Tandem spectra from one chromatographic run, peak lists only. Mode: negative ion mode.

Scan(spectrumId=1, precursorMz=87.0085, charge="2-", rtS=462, ms2=[(51.0197, 80), (58.1759, 82), (59.1534, 91), (61.9833, 98), (65.3089, 84), (81.5993, 103), (82.6431, 85), (82.9581, 96), (84.9501, 83), (85.3306, 107), (87.0085, 999), (96.9427, 99), (100.4669, 94), (101.2682, 100)])

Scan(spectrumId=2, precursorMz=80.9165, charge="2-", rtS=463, ms2=[(80.9166, 999), (80.9649, 70)])

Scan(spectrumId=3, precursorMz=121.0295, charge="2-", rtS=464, ms2=[(92.0266, 18), (93.0344, 7), (121.0295, 999)])

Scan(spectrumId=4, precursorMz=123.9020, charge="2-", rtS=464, ms2=[(79.9571, 83), (80.9564, 22), (94.9808, 34), (95.9801, 26), (95.9842, 30), (123.9021, 999)])

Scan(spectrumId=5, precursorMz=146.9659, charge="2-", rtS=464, ms2=[(61.9878, 999), (146.9661, 26)])

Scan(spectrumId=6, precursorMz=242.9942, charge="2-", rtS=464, ms2=[(79.9570, 355), (142.0007, 73), (165.7545, 52), (185.0156, 68), (197.9867, 225), (205.9624, 362), (208.0077, 233), (218.9758, 385), (219.9793, 183), (220.9733, 999), (237.0217, 359), (242.9960, 83), (252.0210, 787), (253.0245, 195)])

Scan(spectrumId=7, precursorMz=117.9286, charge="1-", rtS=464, ms2=[(100.9259, 102), (117.9287, 999)])

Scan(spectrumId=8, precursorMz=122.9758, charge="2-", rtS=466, ms2=[(59.0133, 11), (64.9698, 24), (78.9856, 7), (79.9571, 530), (94.9808, 494), (122.9758, 999)])

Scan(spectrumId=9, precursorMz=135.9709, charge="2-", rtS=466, ms2=[(79.9569, 5), (80.9649, 74), (105.9604, 23), (109.9420, 107), (135.9710, 999)])

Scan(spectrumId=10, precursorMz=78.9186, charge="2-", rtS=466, ms2=[(63.9619, 28), (78.9186, 999)])

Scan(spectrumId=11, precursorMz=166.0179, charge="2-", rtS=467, ms2=[(79.9570, 117), (80.9649, 23), (91.6335, 7), (102.0560, 25), (106.9809, 75), (108.0455, 24), (122.0328, 5), (124.0074, 38), (136.0405, 5), (138.0199, 19), (138.0560, 69), (166.0181, 999)])

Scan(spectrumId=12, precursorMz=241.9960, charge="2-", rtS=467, ms2=[(79.9570, 249), (140.0034, 72), (185.0155, 79), (197.9870, 170), (203.9654, 336), (208.0072, 127), (218.9763, 999), (219.9792, 35), (235.9550, 25), (236.0138, 29), (237.0215, 264), (241.9961, 108), (252.0211, 533), (253.0255, 27)])

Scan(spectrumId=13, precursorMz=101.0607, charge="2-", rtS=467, ms2=[(50.0177, 11), (56.9331, 13), (57.0339, 27), (58.1810, 13), (62.9442, 15), (63.2467, 12), (63.6874, 13), (66.8694, 14), (73.6001, 16), (75.2192, 14), (91.6334, 32), (101.0608, 999), (106.5213, 16), (111.2990, 14)])

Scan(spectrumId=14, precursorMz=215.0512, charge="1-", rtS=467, ms2=[(59.0132, 9), (61.9877, 7), (101.0609, 9), (170.9647, 6), (209.8719, 6), (212.9857, 5), (215.0514, 999)])

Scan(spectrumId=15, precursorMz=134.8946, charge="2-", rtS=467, ms2=[(61.0268, 6), (64.3379, 7), (79.3308, 6), (84.7588, 6), (92.0423, 6), (92.9199, 6), (94.7819, 6), (99.9259, 9), (107.0502, 11), (109.6972, 7), (126.2141, 6), (132.3511, 6), (134.8947, 999), (152.1815, 7)])

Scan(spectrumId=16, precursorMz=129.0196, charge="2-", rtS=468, ms2=[(85.0293, 999), (85.0656, 57), (101.0607, 21), (111.0452, 15), (129.0194, 101)])

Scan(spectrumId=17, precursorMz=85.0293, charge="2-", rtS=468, ms2=[(56.3224, 6), (71.8213, 5), (73.0275, 5), (85.0293, 999)])

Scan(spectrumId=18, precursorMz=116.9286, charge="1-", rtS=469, ms2=[(59.0133, 19), (71.0498, 8), (73.0291, 11), (99.9258, 102), (116.9286, 999)])

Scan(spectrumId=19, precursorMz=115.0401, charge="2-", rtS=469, ms2=[(69.0341, 72), (71.0134, 340), (71.0498, 787), (97.0295, 61), (97.9313, 111), (115.0401, 999)])

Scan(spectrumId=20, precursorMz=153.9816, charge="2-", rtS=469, ms2=[(79.9570, 50), (80.9649, 999), (153.9816, 215)])

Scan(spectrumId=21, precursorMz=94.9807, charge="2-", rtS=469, ms2=[(67.0297, 7), (76.9697, 18), (79.9571, 310), (94.9808, 999)])

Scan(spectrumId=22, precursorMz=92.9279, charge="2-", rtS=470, ms2=[(50.6566, 16), (53.3251, 21), (58.4134, 19), (69.0829, 19), (74.1339, 18), (92.9279, 999), (101.1358, 24), (105.7091, 20)])

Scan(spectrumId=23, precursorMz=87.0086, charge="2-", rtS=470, ms2=[(50.1476, 97), (51.0319, 107), (57.3003, 96), (58.3040, 113), (62.2264, 96), (63.0708, 102), (64.1997, 106), (69.2068, 119), (73.1855, 115), (79.0558, 117), (83.7105, 139), (87.0086, 999), (97.3407, 135), (97.8388, 111)])

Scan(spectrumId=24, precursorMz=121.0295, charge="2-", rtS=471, ms2=[(92.0265, 5), (93.0345, 5), (121.0295, 999)])

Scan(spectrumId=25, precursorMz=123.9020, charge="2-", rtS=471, ms2=[(79.9571, 82), (80.9564, 30), (94.9808, 34), (95.9801, 19), (95.9842, 28), (123.9021, 999)])

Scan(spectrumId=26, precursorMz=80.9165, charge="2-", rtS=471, ms2=[(80.9166, 999), (80.9649, 118)])

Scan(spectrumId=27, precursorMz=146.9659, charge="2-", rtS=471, ms2=[(61.9878, 999), (146.9661, 27)])

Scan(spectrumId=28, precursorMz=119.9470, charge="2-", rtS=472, ms2=[(61.9878, 999), (79.9571, 161), (119.9471, 43)])

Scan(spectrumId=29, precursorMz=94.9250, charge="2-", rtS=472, ms2=[(67.0297, 30), (76.9697, 73), (79.9571, 999), (94.9250, 699)])

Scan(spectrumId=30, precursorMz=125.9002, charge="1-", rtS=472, ms2=[(56.9798, 19), (57.9751, 7), (125.8999, 999)])

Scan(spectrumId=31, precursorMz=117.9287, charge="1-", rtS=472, ms2=[(100.9259, 99), (117.9287, 999)])

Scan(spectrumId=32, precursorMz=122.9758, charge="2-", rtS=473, ms2=[(59.0132, 12), (64.9698, 26), (79.9571, 522), (94.9808, 501), (122.9758, 999)])

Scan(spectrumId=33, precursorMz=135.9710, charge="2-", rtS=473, ms2=[(79.9571, 14), (80.9650, 59), (105.9604, 26), (108.0454, 8), (109.9421, 108), (135.9710, 999)])

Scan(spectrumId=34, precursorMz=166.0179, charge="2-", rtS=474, ms2=[(79.9570, 111), (80.9166, 10), (80.9650, 30), (102.0559, 28), (106.9809, 66), (108.0455, 84), (122.0330, 11), (122.0616, 7), (124.0076, 32), (136.0165, 7), (136.0407, 34), (138.0197, 10), (138.0561, 240), (166.0182, 999)])

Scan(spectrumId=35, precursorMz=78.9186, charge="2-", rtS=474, ms2=[(63.9619, 76), (78.9186, 999)])

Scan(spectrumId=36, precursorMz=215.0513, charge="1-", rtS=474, ms2=[(59.0132, 15), (215.0515, 999)])

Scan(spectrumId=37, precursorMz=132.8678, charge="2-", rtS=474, ms2=[(51.0800, 7), (51.4679, 8), (56.3428, 9), (59.9893, 8), (66.7096, 8), (69.1441, 7), (75.0084, 10), (76.6284, 9), (83.9534, 7), (91.6338, 9), (110.2574, 8), (115.8396, 10), (132.8679, 999), (134.8660, 9)])

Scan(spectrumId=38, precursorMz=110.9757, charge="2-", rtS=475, ms2=[(67.0184, 6), (73.0722, 6), (75.0971, 6), (79.1616, 6), (79.9571, 97), (80.9649, 11), (83.0500, 10), (91.4352, 6), (95.9345, 42), (95.9522, 26), (106.9031, 6), (110.9758, 999), (120.9669, 7), (121.0778, 6)])

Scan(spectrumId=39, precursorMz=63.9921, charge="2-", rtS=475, ms2=[(63.9620, 50), (63.9921, 999)])

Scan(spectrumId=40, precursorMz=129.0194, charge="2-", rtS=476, ms2=[(85.0293, 999), (85.0657, 21), (111.0452, 28), (129.0194, 110)])

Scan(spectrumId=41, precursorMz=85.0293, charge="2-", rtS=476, ms2=[(85.0293, 999), (92.4959, 5), (97.7080, 5)])

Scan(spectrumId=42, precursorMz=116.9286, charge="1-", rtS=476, ms2=[(59.0133, 28), (73.0291, 8), (99.9258, 113), (116.9286, 999)])

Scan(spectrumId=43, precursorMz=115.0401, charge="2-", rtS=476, ms2=[(60.8913, 5), (69.0342, 115), (71.0134, 171), (71.0498, 391), (93.0098, 5), (97.0295, 22), (97.9313, 40), (98.6775, 5), (102.0748, 5), (113.0243, 21), (115.0401, 999)])

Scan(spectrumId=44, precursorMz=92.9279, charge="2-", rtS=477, ms2=[(53.2874, 7), (57.4845, 7), (58.0114, 7), (61.1866, 8), (63.8741, 8), (66.1489, 7), (69.8127, 7), (70.4730, 7), (71.0338, 7), (71.4522, 7), (92.9279, 999), (95.4501, 8), (98.7428, 9), (103.1064, 9)])

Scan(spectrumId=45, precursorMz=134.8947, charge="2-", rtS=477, ms2=[(99.9258, 15), (134.8947, 999)])

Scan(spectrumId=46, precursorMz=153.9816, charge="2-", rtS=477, ms2=[(79.9571, 51), (80.9649, 999), (83.0135, 12), (153.9817, 219)])

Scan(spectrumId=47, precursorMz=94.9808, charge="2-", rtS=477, ms2=[(67.0296, 16), (76.9696, 9), (79.9571, 297), (94.9808, 999)])

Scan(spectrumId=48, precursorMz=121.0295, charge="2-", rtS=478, ms2=[(92.0266, 6), (121.0296, 999)])

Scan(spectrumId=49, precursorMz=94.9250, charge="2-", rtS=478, ms2=[(67.0296, 15), (76.9697, 19), (79.9571, 652), (94.9250, 999)])

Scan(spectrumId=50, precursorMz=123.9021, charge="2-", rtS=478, ms2=[(79.9571, 67), (80.9565, 23), (94.9807, 31), (95.9803, 22), (95.9842, 35), (123.9021, 999)])

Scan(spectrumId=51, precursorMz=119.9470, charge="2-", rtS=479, ms2=[(61.9878, 999), (79.9571, 95), (119.9469, 47)])

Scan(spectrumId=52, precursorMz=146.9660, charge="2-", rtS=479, ms2=[(61.9878, 999), (146.9659, 28)])

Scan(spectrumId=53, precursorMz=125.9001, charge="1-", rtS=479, ms2=[(56.9798, 11), (57.9751, 8), (125.8998, 999)])

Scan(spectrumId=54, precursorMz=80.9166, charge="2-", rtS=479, ms2=[(57.1129, 5), (80.9166, 999), (83.8469, 5), (91.6322, 8)])

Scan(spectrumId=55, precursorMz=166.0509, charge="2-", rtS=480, ms2=[(79.9570, 279), (80.9649, 33), (102.0561, 33), (106.9809, 170), (108.0455, 323), (122.0331, 74), (124.0075, 66), (134.2730, 19), (136.0405, 152), (138.0199, 25), (138.0562, 999), (147.9563, 18), (164.0358, 26), (166.0510, 868)])

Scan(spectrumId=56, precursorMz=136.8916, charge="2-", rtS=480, ms2=[(51.8354, 8), (54.6437, 8), (57.1967, 8), (72.8356, 9), (72.8721, 8), (78.9185, 43), (79.9570, 165), (86.9568, 10), (93.0345, 255), (99.3475, 8), (103.8415, 9), (106.8010, 8), (136.8918, 999), (153.8133, 12)])

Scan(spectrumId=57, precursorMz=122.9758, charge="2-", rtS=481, ms2=[(59.0133, 12), (64.9698, 20), (78.9856, 7), (79.9571, 533), (94.9808, 491), (122.9758, 999)])

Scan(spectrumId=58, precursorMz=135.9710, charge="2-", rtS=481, ms2=[(79.9570, 6), (80.9649, 69), (91.6334, 6), (105.9605, 27), (108.0455, 7), (109.9420, 129), (135.9710, 999)])

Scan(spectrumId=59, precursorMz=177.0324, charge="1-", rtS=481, ms2=[(50.0733, 349), (50.9001, 398), (52.9230, 339), (62.9771, 340), (116.9286, 581), (141.0558, 501), (151.0540, 484), (177.0327, 999)])

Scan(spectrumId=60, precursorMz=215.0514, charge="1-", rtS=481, ms2=[(59.0132, 6), (153.1285, 6), (215.0515, 999)])

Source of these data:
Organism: Mus musculus
Acquired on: Thermo Exactive Plus Orbitrap
Study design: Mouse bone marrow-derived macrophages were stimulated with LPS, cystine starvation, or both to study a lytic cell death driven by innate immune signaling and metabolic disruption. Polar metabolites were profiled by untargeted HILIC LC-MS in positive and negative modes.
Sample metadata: material: bone marrow-derived macrophages; time: 9 h; treatment: cystine starvation plus LPS; genotype: wild type; method: HILIC, negative mode
Title: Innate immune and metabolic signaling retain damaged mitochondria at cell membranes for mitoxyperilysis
